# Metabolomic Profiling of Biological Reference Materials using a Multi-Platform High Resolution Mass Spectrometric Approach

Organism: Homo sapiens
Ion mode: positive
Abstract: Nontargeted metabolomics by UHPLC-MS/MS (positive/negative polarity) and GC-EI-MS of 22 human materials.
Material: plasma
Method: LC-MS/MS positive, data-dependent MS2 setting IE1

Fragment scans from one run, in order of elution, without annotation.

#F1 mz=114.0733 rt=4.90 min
72.937	999
90.948	653
91.057	192
108.958	159
73.047	49
72.081	41
68.050	21
55.935	20
86.071	17
56.965	10

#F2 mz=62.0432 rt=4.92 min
62.043	999
59.049	36

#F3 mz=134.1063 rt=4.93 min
86.096	999
88.103	414
87.100	263
115.964	118
74.937	110
92.900	94
134.106	49
92.905	42
92.948	41
132.018	36
116.973	33

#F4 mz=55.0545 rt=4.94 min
55.055	999
53.039	354
53.003	150
51.023	14

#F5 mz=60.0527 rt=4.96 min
60.053	999
54.006	9
50.947	8

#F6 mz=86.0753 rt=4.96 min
69.070	999
53.003	526
69.034	376

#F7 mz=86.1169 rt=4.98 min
69.070	999
53.003	457
69.034	301
57.058	182

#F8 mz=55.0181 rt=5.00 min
53.039	999
53.003	406
55.018	131
51.023	40

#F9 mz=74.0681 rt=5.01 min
56.058	999
74.068	272
55.935	49
57.034	41
54.042	39
62.990	21

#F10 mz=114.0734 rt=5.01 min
72.937	999
90.948	648
91.057	181
108.958	170
73.047	48
72.081	38
55.935	19
68.050	15
86.071	13

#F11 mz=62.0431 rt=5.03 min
62.043	999
62.037	791
62.032	279

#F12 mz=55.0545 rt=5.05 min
55.055	999
53.039	409
53.003	185
51.023	18

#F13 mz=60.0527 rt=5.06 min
60.053	999
54.006	8

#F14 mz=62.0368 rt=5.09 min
62.037	999
59.522	52
51.055	51
51.913	46

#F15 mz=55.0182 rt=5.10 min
53.039	999
53.003	364
55.018	154
51.023	49

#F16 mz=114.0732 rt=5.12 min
72.937	999
90.948	624
91.057	229
108.958	152
73.047	61
72.081	51
68.050	24
55.935	23
86.071	19

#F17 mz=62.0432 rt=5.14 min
62.043	999
54.427	32
57.236	29

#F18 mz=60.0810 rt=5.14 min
60.081	999
54.006	23

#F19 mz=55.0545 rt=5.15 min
55.055	999
53.039	372
53.003	156
51.023	14

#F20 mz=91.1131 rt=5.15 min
72.937	999
73.047	466
91.113	287
79.021	131
65.039	91
62.990	82
81.000	75
61.011	57
55.935	33
75.026	29
73.084	28
74.086	23
88.972	20

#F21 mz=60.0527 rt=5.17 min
60.053	999
54.006	15
57.041	8

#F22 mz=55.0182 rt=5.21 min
53.039	999
53.003	446
55.018	156
51.023	42

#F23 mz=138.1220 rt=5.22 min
91.113	999
96.089	114
82.073	76
81.070	52
138.122	49
121.028	44
95.085	43
110.060	38
114.971	31
128.950	27
132.959	20
55.935	17
67.054	16
57.070	16

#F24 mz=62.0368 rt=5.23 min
62.043	999
62.037	750
62.032	276
61.015	33

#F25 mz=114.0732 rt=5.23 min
72.937	999
90.948	594
91.057	216
108.958	151
73.047	55
72.081	51
68.050	23
55.935	22
86.071	15

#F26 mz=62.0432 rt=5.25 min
62.043	999
59.982	31

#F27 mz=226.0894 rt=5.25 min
141.978	999
226.090	392
118.962	140
158.995	114
201.042	110
184.025	79
116.966	75
203.056	58
98.107	55
120.057	51
86.014	49
86.096	48

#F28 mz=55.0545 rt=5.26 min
55.055	999
53.039	368
53.003	158
51.023	21

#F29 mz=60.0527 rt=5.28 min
60.053	999
54.006	12

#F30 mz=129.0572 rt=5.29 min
55.935	999
88.968	217
129.056	94
70.958	76
106.979	51
90.948	44
118.967	37
59.930	36
105.935	33
72.937	30
106.004	28
73.945	25
123.966	24
57.034	22
105.003	21
101.025	21
84.045	20
103.943	20
